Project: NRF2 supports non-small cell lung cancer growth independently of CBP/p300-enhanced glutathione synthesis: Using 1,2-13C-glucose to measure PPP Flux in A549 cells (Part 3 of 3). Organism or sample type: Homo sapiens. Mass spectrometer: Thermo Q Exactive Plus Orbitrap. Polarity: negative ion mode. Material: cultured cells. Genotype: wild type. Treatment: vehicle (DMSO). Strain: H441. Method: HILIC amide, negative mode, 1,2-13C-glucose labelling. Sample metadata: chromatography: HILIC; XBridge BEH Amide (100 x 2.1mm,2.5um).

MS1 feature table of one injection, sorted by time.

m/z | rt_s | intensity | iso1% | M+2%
607.841 | 283 | 1.6e6 | - | -
582.813 | 283 | 1.6e6 | - | -
492.824 | 283 | 1.1e6 | - | -
388.901 | 283 | 1.0e6 | - | -
228.949 | 283 | 5.7e5 | - | -
344.830 | 283 | 4.5e5 | - | -
692.974 | 283 | 4.3e5 | - | -
607.800 | 283 | 4.0e5 | - | -
342.979 | 283 | 3.1e6 | - | -
242.965 | 283 | 3.0e6 | - | -
708.781 | 283 | 1.3e6 | - | -
604.795 | 283 | 9.2e5 | - | -
525.796 | 283 | 8.6e5 | - | -
506.860 | 283 | 7.2e5 | - | -
495.828 | 283 | 6.6e5 | - | -
640.898 | 283 | 5.6e5 | - | -
254.926 | 283 | 5.2e5 | - | -
426.903 | 283 | 5.1e5 | - | -
488.861 | 283 | 4.7e5 | - | -
328.963 | 283 | 3.9e5 | - | -
146.945 | 283 | 3.1e5 | - | -
210.007 | 283 | 3.1e5 | - | -
632.952 | 283 | 8.3e5 | - | -
476.849 | 283 | 8.3e5 | - | -
588.822 | 283 | 7.8e5 | - | -
528.883 | 283 | 7.2e5 | - | -
465.859 | 283 | 7.1e5 | - | -
517.851 | 283 | 6.8e5 | - | -
141.010 | 283 | 4.4e6 | - | -
140.961 | 283 | 3.5e6 | - | -
455.014 | 283 | 3.5e6 | 12 | -
490.928 | 283 | 2.1e6 | - | -
572.931 | 283 | 1.5e6 | - | -
633.036 | 283 | 1.4e6 | - | -
537.017 | 283 | 1.1e6 | - | -
324.885 | 283 | 1.0e6 | - | -
358.995 | 283 | 9.7e5 | - | -
594.996 | 283 | 9.6e5 | - | -
654.934 | 283 | 7.0e5 | - | -
454.826 | 283 | 6.6e5 | - | -
566.797 | 283 | 6.0e5 | - | -
714.956 | 283 | 5.9e5 | - | -
610.887 | 283 | 5.8e5 | - | -
648.759 | 283 | 5.2e5 | - | -
383.856 | 283 | 4.8e5 | - | -
558.852 | 283 | 4.5e5 | - | -
170.043 | 283 | 4.1e5 | - | -
446.839 | 283 | 3.5e5 | - | -
430.990 | 284 | 3.6e6 | - | -
453.056 | 284 | 3.4e6 | 12 | -
408.925 | 284 | 3.2e6 | - | -
468.863 | 284 | 2.4e6 | - | -
512.993 | 284 | 1.7e6 | - | -
364.878 | 284 | 1.5e6 | - | -
535.058 | 284 | 1.4e6 | - | -
357.037 | 284 | 1.2e6 | - | -
424.857 | 284 | 1.1e6 | - | -
550.866 | 284 | 1.1e6 | - | -
334.972 | 284 | 9.7e5 | - | -
193.030 | 284 | 8.8e5 | - | -
439.040 | 284 | 7.6e5 | - | -
276.992 | 284 | 7.4e5 | - | -
632.869 | 284 | 7.3e5 | - | -
370.052 | 284 | 7.1e5 | - | -
416.975 | 284 | 6.2e5 | - | -
347.986 | 284 | 5.8e5 | - | -
394.909 | 284 | 5.0e5 | - | -
487.882 | 284 | 4.4e5 | - | -
610.803 | 284 | 4.4e5 | - | -
497.020 | 284 | 4.1e5 | - | -
74.023 | 284 | 4.1e5 | - | -
558.915 | 284 | 3.6e5 | - | -
118.968 | 284 | 3.2e5 | - | -
184.980 | 284 | 4.8e6 | - | -
326.922 | 284 | 4.1e6 | - | -
245.002 | 284 | 3.9e6 | - | -
222.936 | 284 | 3.8e6 | - | -
111.026 | 284 | 2.8e6 | - | -
446.881 | 284 | 2.8e6 | - | -
506.818 | 284 | 1.6e6 | - | -
275.034 | 284 | 1.4e6 | - | -
288.049 | 284 | 1.0e6 | - | -
528.800 | 284 | 8.4e5 | - | -
206.045 | 284 | 7.9e5 | - | -
355.079 | 284 | 7.8e5 | - | -
474.954 | 284 | 6.6e5 | - | -
392.951 | 284 | 6.3e5 | - | -
179.037 | 284 | 5.5e5 | - | -
226.991 | 284 | 5.3e5 | - | -
312.906 | 284 | 5.2e5 | - | -
415.016 | 284 | 4.9e5 | - | -
183.979 | 284 | 4.3e5 | - | -
230.986 | 284 | 4.1e5 | - | -
129.004 | 284 | 4.0e5 | - | -
452.054 | 284 | 3.8e5 | - | -
325.921 | 284 | 3.6e5 | - | -
124.041 | 284 | 3.4e6 | - | -
244.918 | 284 | 2.3e6 | - | -
252.968 | 284 | 1.5e6 | - | -
251.010 | 284 | 1.1e6 | - | -
154.061 | 284 | 1.1e6 | - | -
333.013 | 284 | 1.0e6 | - | -
265.983 | 284 | 9.3e5 | - | -
161.997 | 284 | 8.9e5 | - | -
273.076 | 284 | 8.5e5 | - | -
191.072 | 284 | 8.2e5 | - | -
452.889 | 284 | 7.8e5 | - | -
310.948 | 284 | 6.9e5 | - | -
286.929 | 284 | 5.9e5 | - | -
556.957 | 284 | 4.6e5 | - | -
228.944 | 284 | 4.5e5 | - | -
244.001 | 284 | 3.8e5 | - | -
204.925 | 284 | 8.4e5 | - | -
148.982 | 284 | 7.2e5 | - | -
144.987 | 284 | 6.1e5 | - | -
132.029 | 285 | 3.6e6 | - | -
182.943 | 285 | 3.4e6 | - | -
434.864 | 285 | 2.3e6 | - | -
108.027 | 285 | 3.7e5 | - | -
209.009 | 285 | 2.7e6 | - | -
163.024 | 285 | 1.2e6 | - | -
90.046 | 285 | 5.5e5 | - | -
167.046 | 285 | 3.1e5 | - | -
170.997 | 285 | 4.0e6 | - | -
412.882 | 285 | 1.5e6 | - | -
563.124 | 285 | 1.3e6 | - | -
178.884 | 285 | 9.8e5 | - | -
278.950 | 285 | 7.0e5 | - | -
229.012 | 285 | 5.7e5 | - | -
532.841 | 285 | 5.6e5 | - | -
296.895 | 285 | 4.8e5 | - | -
135.020 | 285 | 3.7e5 | - | -
307.080 | 285 | 3.7e5 | - | -
230.015 | 286 | 4.8e6 | - | -
61.017 | 286 | 4.7e6 | - | -
292.924 | 286 | 4.2e6 | - | -
67.342 | 286 | 2.0e6 | - | -
158.924 | 286 | 1.8e6 | - | -
327.992 | 286 | 1.5e6 | 24 | 28
138.979 | 286 | 1.4e6 | - | -
231.018 | 286 | 1.3e6 | - | -
236.903 | 286 | 1.3e6 | - | -
140.986 | 286 | 1.0e6 | - | -
236.957 | 286 | 9.2e5 | - | -
334.880 | 286 | 9.0e5 | - | -
178.939 | 286 | 8.1e5 | - | -
238.964 | 286 | 7.2e5 | - | -
233.025 | 286 | 5.9e5 | - | -
321.088 | 286 | 5.8e5 | - | -
276.895 | 286 | 5.5e5 | - | -
67.676 | 286 | 3.8e5 | - | -
379.121 | 286 | 4.2e6 | 15 | 7
232.022 | 286 | 1.3e6 | - | -
726.034 | 286 | 1.2e6 | 29 | 39
268.975 | 286 | 1.1e6 | - | -
91.030 | 286 | 9.6e5 | - | -
67.788 | 286 | 7.9e5 | - | -
406.005 | 286 | 5.2e5 | - | -
343.091 | 286 | 4.8e5 | - | -
111.019 | 286 | 9.4e5 | - | -
429.058 | 286 | 7.7e5 | - | -
407.008 | 286 | 5.6e5 | - | -
475.091 | 286 | 4.8e5 | - | -
67.900 | 286 | 4.5e5 | - | -
477.098 | 286 | 4.4e5 | - | -
277.051 | 286 | 3.9e5 | - | -
320.056 | 286 | 3.4e5 | - | -
67.343 | 286 | 5.0e6 | - | -
266.968 | 286 | 1.3e6 | - | -
634.076 | 286 | 5.0e5 | 42 | -
282.039 | 286 | 3.2e5 | - | -
377.114 | 287 | 4.0e6 | 18 | 6
304.540 | 287 | 3.3e6 | - | -
632.070 | 287 | 1.5e6 | 39 | -
275.045 | 287 | 1.0e6 | - | -
135.020 | 287 | 7.5e5 | - | -
636.218 | 287 | 4.8e5 | - | -
146.045 | 287 | 4.3e5 | - | -
494.047 | 287 | 3.2e5 | - | -
638.225 | 287 | 3.1e5 | - | -
67.566 | 287 | 2.0e6 | - | -
305.544 | 287 | 1.3e6 | 45 | -
119.016 | 287 | 1.3e6 | - | -
67.789 | 287 | 1.1e6 | - | -
67.677 | 287 | 1.0e6 | - | -
274.042 | 287 | 5.3e5 | - | -
67.900 | 287 | 5.2e5 | - | -
67.565 | 287 | 5.2e5 | - | -
276.048 | 287 | 4.8e5 | - | -
606.558 | 287 | 3.7e5 | - | -
68.012 | 287 | 3.7e5 | - | -
61.017 | 287 | 4.2e6 | - | -
91.030 | 287 | 1.1e6 | - | -
645.582 | 287 | 3.6e5 | - | -
262.093 | 287 | 3.2e5 | - | -
273.038 | 287 | 3.0e5 | - | -
171.040 | 288 | 1.0e6 | - | -
202.072 | 288 | 6.9e5 | - | -
175.946 | 288 | 6.6e5 | - | -
243.098 | 288 | 3.3e5 | - | -
